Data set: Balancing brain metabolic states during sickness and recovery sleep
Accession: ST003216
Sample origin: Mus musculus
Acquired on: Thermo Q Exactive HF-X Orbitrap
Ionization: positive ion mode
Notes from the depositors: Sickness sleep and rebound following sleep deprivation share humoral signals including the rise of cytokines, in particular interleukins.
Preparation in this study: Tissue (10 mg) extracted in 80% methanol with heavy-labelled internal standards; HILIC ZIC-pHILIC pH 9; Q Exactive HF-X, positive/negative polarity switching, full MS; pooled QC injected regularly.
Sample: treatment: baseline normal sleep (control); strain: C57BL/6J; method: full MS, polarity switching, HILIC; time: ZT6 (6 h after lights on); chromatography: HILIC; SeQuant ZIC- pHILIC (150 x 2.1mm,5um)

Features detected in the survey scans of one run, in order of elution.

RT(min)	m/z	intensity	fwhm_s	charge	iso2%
1.43	133.0638	2.2e6	9	-	-
1.43	209.1534	2.1e6	6	-	-
1.43	548.2999	1.7e6	6	-	-
1.43	340.3571	1.4e6	16	-	-
1.43	219.1738	1.3e6	16	-	-
1.43	444.4407	1.2e6	16	-	-
1.43	173.1324	9.8e5	14	-	-
1.43	192.1018	6.4e5	7	-	-
1.45	440.4094	2.4e6	8	1	-
1.45	420.2527	1.8e6	9	-	-
1.45	714.6040	1.7e6	23	1	-
1.45	140.0106	1.2e6	10	-	-
1.45	631.3363	1.2e6	12	-	-
1.45	282.9052	1.2e6	4	-	-
1.45	208.1695	1.2e6	18	-	-
1.45	402.3379	1.1e6	8	-	-
1.45	397.2711	1.1e6	31	-	-
1.45	203.1065	1.1e6	9	-	-
1.45	177.0869	1.0e6	7	-	-
1.45	403.3415	9.2e5	14	-	-
1.45	430.3883	8.0e5	7	-	-
1.45	384.7712	7.8e5	7	-	-
1.45	670.4670	6.9e5	10	-	-
1.46	734.5685	2.8e6	11	1	-
1.46	415.3413	2.0e6	13	-	-
1.46	699.5017	1.8e6	18	-	-
1.46	782.5682	1.3e6	13	-	-
1.46	621.6289	1.3e6	14	-	-
1.46	788.6159	1.1e6	14	-	-
1.46	163.1480	8.7e5	20	-	-
1.46	173.0961	7.6e5	17	-	-
1.46	473.3000	7.3e5	8	-	-
1.46	133.1011	6.7e5	9	-	-
1.48	734.6053	3.1e6	7	-	-
1.48	298.3103	2.7e6	11	-	-
1.48	432.2542	2.6e6	9	-	-
1.48	373.2946	2.2e6	12	-	-
1.48	432.3105	1.8e6	12	-	-
1.48	263.1276	1.6e6	14	-	-
1.48	473.2643	1.3e6	16	-	-
1.48	119.0958	1.1e6	16	-	-
1.48	385.3308	1.0e6	16	-	-
1.48	155.1066	9.6e5	19	-	-
1.48	112.8289	9.5e5	12	-	-
1.48	151.0155	9.3e5	13	-	-
1.48	799.5349	9.2e5	14	-	-
1.48	299.1485	8.1e5	16	-	-
1.48	256.2967	7.2e5	18	-	-
1.48	279.1228	6.8e5	19	-	-
1.50	390.3210	3.0e6	17	-	-
1.50	71.3238	3.0e6	20	-	-
1.50	108.0589	2.8e6	14	-	-
1.50	170.1175	2.5e6	13	-	-
1.50	468.3445	2.3e6	17	-	-
1.50	518.2745	2.3e6	16	-	-
1.50	104.0520	2.2e6	14	-	-
1.50	123.1168	1.8e6	12	-	-
1.50	104.0531	1.7e6	13	-	-
1.50	299.2578	1.6e6	16	-	-
1.50	263.2367	1.5e6	16	-	-
1.50	188.1281	1.4e6	14	-	-
1.50	83.0491	1.4e6	7	-	-
1.50	253.2526	1.3e6	14	-	-
1.50	595.6132	1.3e6	19	-	-
1.50	125.0961	1.3e6	18	-	-
1.50	375.3100	1.1e6	12	-	-
1.50	806.5687	1.1e6	10	-	-
1.50	191.1429	1.1e6	19	-	-
1.50	344.2216	1.1e6	12	-	-
1.50	554.2873	1.1e6	16	-	-
1.50	732.5524	1.0e6	12	-	-
1.50	119.0748	1.0e6	10	-	-
1.50	108.3097	1.0e6	14	-	-
1.50	170.1539	9.6e5	16	-	-
1.50	95.0491	9.3e5	18	-	-
1.50	310.3100	8.1e5	8	-	-
1.50	142.1447	7.7e5	13	-	-
1.50	70.2834	5.9e5	13	-	-
1.52	331.2840	2.7e6	23	-	-
1.52	285.6935	2.1e6	14	-	-
1.52	270.2427	2.0e6	16	-	-
1.52	357.2995	2.0e6	14	-	-
1.52	198.1852	2.0e6	20	-	-
1.52	72.0431	1.9e6	16	-	-
1.52	282.9061	1.7e6	10	-	-
1.52	141.8954	1.6e6	14	-	-
1.52	129.0546	1.4e6	20	-	-
1.52	404.2065	1.4e6	10	-	-
1.52	450.3787	1.2e6	17	-	-
1.52	226.2164	1.2e6	16	-	-
1.52	112.8279	1.0e6	12	-	-
1.52	108.3087	1.0e6	16	-	-
1.52	85.1263	8.7e5	11	-	-
1.52	412.7616	8.4e5	10	-	-
1.52	596.6168	8.3e5	12	-	-
1.54	228.2320	3.0e6	9	-	-
1.54	117.0698	2.9e6	10	-	-
1.54	460.2692	2.8e6	14	-	-
1.54	455.2943	2.7e6	14	-	-
1.54	316.2845	2.7e6	14	-	-
1.54	798.5316	2.3e6	13	-	-
1.54	387.1800	2.0e6	12	-	-
1.54	313.3291	1.9e6	19	-	-
1.54	141.8936	1.8e6	16	-	-
1.54	458.2342	1.5e6	17	-	-
1.54	280.2636	1.3e6	18	-	-
1.54	212.2007	1.2e6	16	-	-
1.54	735.6085	1.1e6	19	-	-
1.54	93.0699	1.1e6	19	-	-
1.54	200.1644	1.1e6	26	-	-
1.54	80.0494	1.1e6	28	-	-
1.54	85.0284	8.0e5	16	-	-
1.54	417.6828	7.6e5	8	-	-
1.54	129.1103	7.4e5	7	-	-
1.56	244.1906	2.8e6	18	-	-
1.56	103.0542	2.7e6	12	-	-
1.56	284.2675	2.6e6	10	-	-
1.56	243.1826	2.6e6	12	2	-
1.56	284.3118	2.4e6	18	-	-
1.56	415.1392	2.3e6	10	1	-
1.56	265.2523	2.2e6	10	-	-
1.56	415.2325	2.1e6	14	-	-
1.56	249.2574	2.0e6	20	-	-
1.56	511.5193	1.8e6	11	-	-
1.56	153.0910	1.7e6	19	-	-
1.56	312.2529	1.6e6	18	-	-
1.56	387.1929	1.6e6	11	-	-
1.56	441.3378	1.5e6	23	-	-
1.56	239.2366	1.2e6	11	-	-
1.56	227.1834	1.0e6	12	-	-
1.56	314.2683	9.6e5	19	-	-
1.56	242.2477	9.3e5	20	-	-
1.56	145.1011	9.2e5	11	-	-
1.56	314.2768	8.9e5	10	-	-
1.56	393.2511	8.0e5	9	-	-
1.58	250.1801	2.6e6	9	-	-
1.58	284.3157	2.6e6	11	-	-
1.58	254.2475	2.5e6	16	-	-
1.58	284.3207	2.3e6	13	-	-
1.58	432.2546	2.2e6	8	-	-
1.58	441.2075	2.2e6	19	-	-
1.58	566.5698	2.1e6	17	-	-
1.58	115.0542	1.7e6	6	-	-
1.58	731.6055	1.5e6	10	-	-
1.58	285.3386	1.3e6	19	-	-
1.58	111.0440	1.3e6	16	-	-
1.58	296.1210	1.1e6	16	-	-
1.58	184.1696	9.1e5	20	-	-
1.58	401.3412	7.8e5	10	-	-
1.58	848.4473	7.7e5	11	-	-
1.58	279.2317	7.6e5	9	-	-
1.58	106.0651	6.9e5	18	-	-
1.59	194.1120	2.2e6	10	-	-
1.59	242.2115	2.0e6	7	-	-
1.59	277.1068	1.1e6	14	-	-
1.59	316.2117	1.0e6	12	-	-
1.59	343.3113	9.9e5	23	-	-
1.59	142.1227	9.1e5	19	-	-
1.59	285.2783	7.1e5	9	-	-
1.59	526.2921	7.0e5	10	-	-
1.59	81.3289	6.4e5	21	-	-
1.59	161.0960	5.4e5	22	-	-
1.61	214.1801	1.1e6	17	-	-
1.61	339.2891	7.1e5	23	-	-
1.61	567.6919	5.2e5	7	-	-
1.63	200.2008	3.0e6	13	-	-
1.63	230.2114	2.7e6	16	-	-
1.63	81.0698	1.6e6	21	-	-
1.63	188.1645	1.4e6	16	-	-
1.63	314.1465	8.9e5	18	-	-
1.63	243.0990	7.5e5	8	-	-
1.63	257.2608	6.6e5	16	-	-
1.63	229.2354	5.7e5	12	-	-
1.63	81.3295	5.1e5	14	-	-
1.65	284.2079	1.1e6	7	-	-
1.65	229.1991	1.0e6	19	-	-
1.65	193.1184	9.2e5	9	-	-
1.65	298.2929	8.0e5	18	-	-
1.65	580.3604	7.4e5	9	-	-
1.65	554.3810	6.0e5	11	-	-
1.67	210.1255	1.8e6	10	-	-
1.67	353.2657	8.5e5	15	-	-
1.67	292.1751	8.2e5	10	-	-
1.67	97.0648	6.3e5	19	-	-
1.67	473.2999	4.1e5	11	-	-
1.69	186.1489	9.3e5	10	-	-
1.69	402.3380	8.6e5	14	-	-
1.69	99.0440	4.9e5	12	-	-
1.71	253.1545	1.0e6	12	-	-
1.71	517.4288	9.0e5	12	-	-
1.71	260.2220	6.5e5	8	-	-
1.71	545.4600	6.1e5	11	-	-
1.71	286.3094	5.0e5	7	-	-
1.71	163.0753	4.6e5	32	-	-
1.71	332.2792	3.4e5	4	-	-
1.72	220.1096	2.6e6	9	-	-
1.72	480.3156	8.9e5	13	-	-
1.72	230.1398	6.3e5	10	-	-
1.74	122.0964	1.6e6	8	-	-
1.74	344.2274	1.1e6	4	-	-
